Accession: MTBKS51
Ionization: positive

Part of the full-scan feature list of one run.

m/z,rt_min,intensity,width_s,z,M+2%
256.262,14.70,8.2e1,9,-,-
528.409,14.70,8.1e1,38,-,-
530.457,14.70,5.2e1,6,-,-
586.470,14.70,4.1e1,3,-,-
464.405,14.71,5.8e1,5,-,-
480.437,14.71,5.3e1,4,-,-
556.435,14.71,5.3e1,12,-,-
580.573,14.71,3.6e1,5,-,-
426.389,14.71,3.6e1,8,-,-
508.472,14.71,3.5e1,6,-,-
241.880,14.71,3.0e1,8,-,-
526.430,14.71,9.1e1,9,-,-
440.361,14.71,8.8e1,5,-,-
394.337,14.71,3.7e1,5,-,-
433.347,14.71,3.6e1,10,-,-
566.542,14.71,3.3e1,3,-,-
543.445,14.71,3.0e1,5,-,-
550.524,14.71,3.0e1,9,-,-
572.447,14.72,6.3e1,4,-,-
479.425,14.72,4.8e1,6,-,-
578.551,14.72,4.2e1,12,-,-
482.409,14.73,9.0e1,4,-,-
658.505,14.73,7.6e1,10,-,-
410.347,14.73,7.2e1,22,-,-
584.470,14.73,4.7e1,10,-,-
335.277,14.73,4.2e1,3,-,-
144.981,14.73,3.9e1,5,-,-
425.375,14.73,3.5e1,6,-,-
439.388,14.73,3.4e1,8,-,-
153.950,14.73,3.2e1,13,-,-
465.400,14.74,4.7e1,6,-,-
543.435,14.74,3.7e1,3,-,-
519.457,14.75,3.4e1,6,-,-
424.366,14.76,6.4e1,12,-,-
506.458,14.76,5.5e1,11,-,-
142.990,14.76,3.7e1,15,-,-
592.567,14.76,3.6e1,15,-,-
659.514,14.76,3.4e1,9,-,-
151.949,14.76,4.2e1,26,-,-
632.600,14.76,3.3e1,5,-,-
499.390,14.76,3.1e1,7,-,-
516.451,14.76,3.1e1,4,-,-
572.437,14.77,6.2e1,10,-,-
467.430,14.77,4.9e1,7,-,-
604.565,14.77,3.1e1,5,-,-
528.405,14.78,8.0e1,3,-,-
480.437,14.78,7.4e1,4,-,-
546.486,14.78,3.3e1,4,-,-
521.475,14.78,2.9e1,8,-,-
438.379,14.79,8.6e1,8,-,-
476.415,14.79,6.6e1,10,-,-
396.334,14.79,5.3e1,15,-,-
421.344,14.79,4.9e1,8,-,-
536.506,14.79,4.3e1,9,-,-
501.389,14.79,4.3e1,6,-,-
566.553,14.79,4.1e1,5,-,-
703.542,14.79,3.3e1,8,-,-
507.458,14.79,3.2e1,3,-,-
423.341,14.80,6.0e1,10,-,-
512.409,14.80,6.0e1,8,-,-
571.460,14.80,4.8e1,5,-,-
479.421,14.80,4.6e1,6,-,-
481.448,14.80,4.4e1,5,-,-
534.485,14.80,3.8e1,4,-,-
174.959,14.80,3.8e1,6,-,-
746.556,14.81,4.8e1,8,-,-
493.431,14.81,4.4e1,5,-,-
532.470,14.81,3.9e1,6,-,-
790.564,14.82,3.4e1,6,-,-
553.448,14.82,3.1e1,9,-,-
480.447,14.82,7.3e1,9,-,-
427.384,14.82,4.5e1,3,-,-
522.485,14.82,3.4e1,4,-,-
498.394,14.83,7.0e1,38,-,-
366.319,14.83,5.3e1,15,-,-
502.420,14.83,5.2e1,9,-,-
540.429,14.83,4.7e1,4,-,-
659.504,14.83,4.1e1,6,-,-
505.440,14.83,3.8e1,19,-,-
489.412,14.84,3.9e1,7,-,-
408.351,14.85,6.1e1,10,-,-
145.954,14.85,4.0e1,10,-,-
490.429,14.86,6.1e1,14,-,-
590.544,14.86,5.8e1,9,-,-
746.547,14.86,5.7e1,6,-,-
449.373,14.86,3.6e1,3,-,-
502.431,14.86,3.5e1,7,-,-
589.527,14.86,3.0e1,4,-,-
477.407,14.87,5.6e1,10,-,-
504.439,14.87,5.1e1,5,-,-
578.548,14.87,5.0e1,6,-,-
401.281,14.87,4.8e1,14,-,-
564.532,14.87,4.5e1,8,-,-
703.525,14.87,3.7e1,6,-,-
646.601,14.87,3.6e1,5,-,-
544.456,14.87,3.4e1,4,-,-
270.275,14.87,1.1e2,13,-,-
526.422,14.87,1.1e2,5,-,-
452.404,14.87,7.6e1,5,-,-
445.321,14.87,5.2e1,7,-,-
